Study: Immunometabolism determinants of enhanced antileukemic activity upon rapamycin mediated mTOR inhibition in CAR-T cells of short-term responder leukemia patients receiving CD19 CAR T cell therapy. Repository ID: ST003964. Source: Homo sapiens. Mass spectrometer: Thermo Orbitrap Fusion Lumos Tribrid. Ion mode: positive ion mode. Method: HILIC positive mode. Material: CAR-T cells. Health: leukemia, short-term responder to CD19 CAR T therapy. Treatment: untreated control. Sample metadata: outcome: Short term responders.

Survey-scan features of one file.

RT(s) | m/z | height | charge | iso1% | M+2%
284 | 143.0816 | 2.7e5 | - | - | -
284 | 238.1916 | 1.3e5 | - | - | -
284 | 565.5664 | 1.2e5 | - | - | -
284 | 154.1226 | 1.2e5 | - | - | -
284 | 127.0866 | 1.2e6 | - | - | -
284 | 102.1312 | 8.3e5 | - | - | -
284 | 337.1428 | 2.2e5 | - | - | -
284 | 74.0983 | 2.2e5 | - | - | -
284 | 262.1915 | 1.2e5 | - | - | -
285 | 139.1229 | 6.8e5 | - | - | -
285 | 97.0760 | 5.8e5 | - | - | -
285 | 159.1128 | 1.3e5 | - | - | -
286 | 99.0552 | 8.2e5 | - | - | -
286 | 854.5677 | 1.4e5 | - | - | -
286 | 128.0706 | 1.2e5 | - | - | -
288 | 145.9792 | 4.3e5 | - | - | -
288 | 144.9753 | 3.2e5 | - | - | -
288 | 98.0601 | 1.2e5 | - | - | -
288 | 113.0597 | 1.5e5 | - | - | -
288 | 274.1651 | 1.2e5 | - | - | -
289 | 274.9551 | 3.3e5 | - | - | -
289 | 280.1906 | 1.1e5 | - | - | -
290 | 195.1379 | 1.4e5 | - | - | -
290 | 268.9985 | 1.1e5 | - | - | -
290 | 859.6017 | 1.1e5 | - | - | -
290 | 99.0553 | 8.6e5 | - | - | -
290 | 161.0920 | 1.2e5 | - | - | -
290 | 831.5721 | 1.2e5 | - | - | -
290 | 181.1336 | 1.1e5 | - | - | -
291 | 790.5738 | 2.5e5 | 1 | 60 | -
291 | 103.1339 | 1.3e5 | - | - | -
291 | 312.3627 | 1.2e5 | - | - | -
291 | 127.0865 | 1.1e6 | - | - | -
291 | 858.5984 | 2.0e5 | - | - | -
292 | 81.0447 | 7.7e5 | - | - | -
292 | 512.4154 | 1.3e5 | - | - | -
293 | 860.6139 | 1.6e5 | - | - | -
293 | 155.1066 | 1.1e5 | - | - | -
294 | 146.9871 | 2.0e5 | - | - | -
294 | 242.2843 | 1.4e5 | - | - | -
294 | 864.6478 | 1.2e5 | - | - | -
294 | 99.0553 | 8.5e5 | - | - | -
294 | 113.0709 | 5.1e5 | - | - | -
294 | 820.6203 | 3.7e5 | 1 | 55 | -
294 | 172.1332 | 1.2e5 | - | - | -
295 | 346.1316 | 1.9e5 | - | - | -
295 | 856.5830 | 1.7e5 | - | - | -
295 | 126.1107 | 3.1e5 | - | - | -
295 | 818.6049 | 1.9e5 | - | - | -
296 | 830.5687 | 2.3e5 | - | - | -
296 | 824.6523 | 1.3e5 | 1 | 56 | -
296 | 99.0552 | 1.0e6 | - | - | -
297 | 766.5741 | 1.1e6 | 1 | 53 | -
297 | 81.0447 | 7.5e5 | - | - | -
297 | 114.0660 | 3.7e5 | - | - | -
297 | 103.1340 | 1.8e5 | - | - | -
297 | 102.1207 | 1.7e5 | - | - | -
297 | 157.1335 | 1.2e5 | - | - | -
297 | 237.1122 | 1.1e5 | - | - | -
299 | 127.0865 | 1.0e6 | 1 | 8 | -
299 | 99.0553 | 9.3e5 | - | - | -
299 | 343.2956 | 1.6e5 | - | - | -
299 | 138.0662 | 1.2e5 | - | - | -
299 | 244.2272 | 1.1e5 | - | - | -
300 | 121.9661 | 1.3e6 | - | - | -
300 | 822.6363 | 2.2e5 | - | - | -
300 | 181.0334 | 1.1e5 | - | - | -
300 | 836.6147 | 1.0e6 | 1 | 53 | -
300 | 178.1227 | 1.8e5 | - | - | -
300 | 822.5983 | 1.4e5 | - | - | -
301 | 205.1700 | 1.1e5 | - | - | -
303 | 100.0757 | 7.1e5 | - | - | -
303 | 840.6433 | 1.4e5 | - | - | -
303 | 496.4207 | 1.3e5 | - | - | -
304 | 834.5998 | 1.1e6 | 1 | 54 | -
304 | 832.5844 | 8.7e5 | 1 | 45 | -
304 | 823.6406 | 1.3e5 | - | - | -
304 | 154.1227 | 1.3e5 | - | - | -
304 | 284.3313 | 1.2e5 | - | - | -
304 | 253.1185 | 1.2e5 | - | - | -
305 | 794.6051 | 1.0e6 | 1 | 51 | -
305 | 99.0552 | 8.3e5 | - | - | -
305 | 144.9880 | 6.8e5 | - | - | -
305 | 105.9535 | 6.7e5 | - | - | -
305 | 838.6291 | 5.7e5 | - | - | -
305 | 115.1229 | 2.7e5 | - | - | -
305 | 824.6137 | 1.3e5 | - | - | -
306 | 102.1228 | 1.6e5 | - | - | -
306 | 799.6389 | 1.4e5 | - | - | -
306 | 127.0865 | 8.2e5 | - | - | -
307 | 81.0447 | 7.8e5 | - | - | -
307 | 111.0552 | 5.1e5 | - | - | -
307 | 839.6340 | 2.5e5 | - | - | -
307 | 782.6053 | 1.5e5 | - | - | -
307 | 629.1961 | 1.4e5 | - | - | -
307 | 430.3891 | 1.3e5 | - | - | -
307 | 267.1590 | 1.1e5 | - | - | -
307 | 792.5896 | 5.5e5 | 1 | 63 | -
307 | 144.9851 | 3.2e5 | - | - | -
307 | 137.1073 | 1.3e5 | - | - | -
307 | 214.1438 | 1.2e5 | - | - | -
307 | 90.0666 | 1.1e5 | - | - | -
308 | 262.1916 | 1.3e5 | - | - | -
308 | 334.1861 | 1.1e5 | - | - | -
308 | 99.0553 | 9.8e5 | - | - | -
308 | 103.1247 | 2.4e5 | - | - | -
308 | 394.3526 | 1.5e5 | - | - | -
308 | 280.1908 | 1.3e5 | - | - | -
308 | 167.1067 | 1.1e5 | - | - | -
309 | 115.0695 | 5.8e5 | - | - | -
309 | 177.1387 | 4.7e5 | - | - | -
309 | 840.6434 | 1.8e5 | - | - | -
309 | 72.0807 | 1.4e5 | - | - | -
309 | 140.1263 | 1.3e5 | - | - | -
310 | 100.0757 | 7.0e5 | - | - | -
310 | 181.0335 | 1.3e5 | - | - | -
310 | 127.0866 | 7.5e5 | - | - | -
310 | 109.0760 | 2.2e5 | - | - | -
310 | 165.9829 | 1.2e5 | - | - | -
311 | 164.0068 | 1.3e5 | - | - | -
311 | 139.1230 | 8.7e5 | - | - | -
312 | 97.0760 | 5.7e5 | - | - | -
312 | 81.0447 | 7.6e5 | - | - | -
312 | 100.0757 | 6.5e5 | - | - | -
312 | 191.1543 | 2.9e5 | - | - | -
313 | 806.5692 | 1.2e6 | 1 | 58 | -
313 | 776.5582 | 1.1e6 | 1 | 48 | -
313 | 774.5428 | 5.7e5 | 1 | 48 | -
313 | 796.5835 | 2.8e5 | 1 | 60 | -
314 | 780.5890 | 4.3e5 | - | - | -
314 | 87.0441 | 1.3e5 | - | - | -
314 | 824.6141 | 1.2e5 | - | - | -
314 | 213.1133 | 2.5e5 | - | - | -
314 | 267.2069 | 2.2e5 | - | - | -
315 | 102.1338 | 2.4e5 | - | - | -
315 | 150.1125 | 1.4e5 | - | - | -
315 | 99.0553 | 1.1e6 | - | - | -
315 | 102.1309 | 1.1e6 | 1 | 14 | 13
315 | 230.2480 | 1.7e5 | - | - | -
315 | 116.0705 | 1.2e5 | - | - | -
317 | 134.0964 | 2.0e5 | - | - | -
317 | 792.5530 | 1.3e5 | - | - | -
317 | 254.1752 | 1.3e5 | - | - | -
317 | 781.5932 | 1.9e5 | - | - | -
317 | 196.1809 | 1.3e5 | - | - | -
317 | 324.2018 | 1.2e5 | - | - | -
317 | 473.2644 | 1.1e5 | - | - | -
318 | 81.0447 | 7.1e5 | - | - | -
318 | 196.1261 | 1.3e5 | - | - | -
319 | 137.0454 | 4.9e5 | - | - | -
319 | 144.9885 | 3.2e5 | - | - | -
319 | 146.1176 | 2.4e5 | - | - | -
319 | 121.9661 | 1.3e6 | - | - | -
319 | 99.0553 | 1.2e6 | - | - | -
319 | 744.5901 | 1.0e6 | 1 | 39 | -
319 | 115.0695 | 8.5e5 | - | - | -
319 | 97.0760 | 6.2e5 | - | - | -
319 | 526.4314 | 2.2e5 | - | - | -
319 | 114.0702 | 2.2e5 | - | - | -
319 | 512.4155 | 1.3e5 | - | - | -
320 | 778.5735 | 8.0e5 | 1 | 57 | -
320 | 102.1228 | 2.2e5 | - | - | -
320 | 337.1429 | 1.2e5 | - | - | -
320 | 86.9521 | 1.1e5 | - | - | -
320 | 484.2821 | 1.5e5 | - | - | -
321 | 764.5581 | 1.4e5 | - | - | -
321 | 814.6301 | 1.1e6 | 1 | 52 | -
321 | 178.2874 | 2.7e5 | - | - | -
321 | 781.5561 | 2.0e5 | - | - | -
321 | 429.0889 | 1.4e5 | - | - | -
321 | 196.1333 | 1.1e5 | - | - | -
322 | 139.1229 | 7.6e5 | - | - | -
323 | 742.5744 | 2.2e5 | - | - | -
323 | 272.1857 | 1.6e5 | - | - | -
323 | 609.5242 | 1.1e5 | - | - | -
323 | 115.0695 | 8.3e5 | - | - | -
323 | 739.5467 | 1.4e5 | 1 | 67 | -
324 | 772.6210 | 7.0e5 | 1 | 44 | -
324 | 774.6370 | 6.8e5 | 1 | 46 | 18
324 | 800.6155 | 4.5e5 | 1 | 53 | -
324 | 716.5586 | 3.9e5 | - | - | -
324 | 780.5528 | 3.3e5 | - | - | -
324 | 802.6289 | 2.3e5 | - | - | -
324 | 814.6856 | 1.4e5 | - | - | -
325 | 770.6033 | 7.2e5 | 1 | 48 | -
325 | 816.6430 | 3.3e5 | 1 | 52 | -
325 | 798.5984 | 2.2e5 | 1 | 58 | -
325 | 184.1081 | 1.5e5 | - | - | -
325 | 183.1492 | 1.3e5 | - | - | -
325 | 129.0658 | 5.9e5 | - | - | -
325 | 115.0632 | 2.4e5 | - | - | -
325 | 113.0597 | 1.2e5 | - | - | -
326 | 75.0997 | 6.0e5 | - | - | -
326 | 611.5398 | 1.5e5 | - | - | -
326 | 87.4014 | 1.2e5 | - | - | -
327 | 717.5615 | 1.7e5 | - | - | -
327 | 157.1335 | 1.4e5 | - | - | -
327 | 165.9829 | 1.1e5 | - | - | -
327 | 738.5436 | 2.8e5 | - | - | -
327 | 152.1071 | 1.3e5 | - | - | -
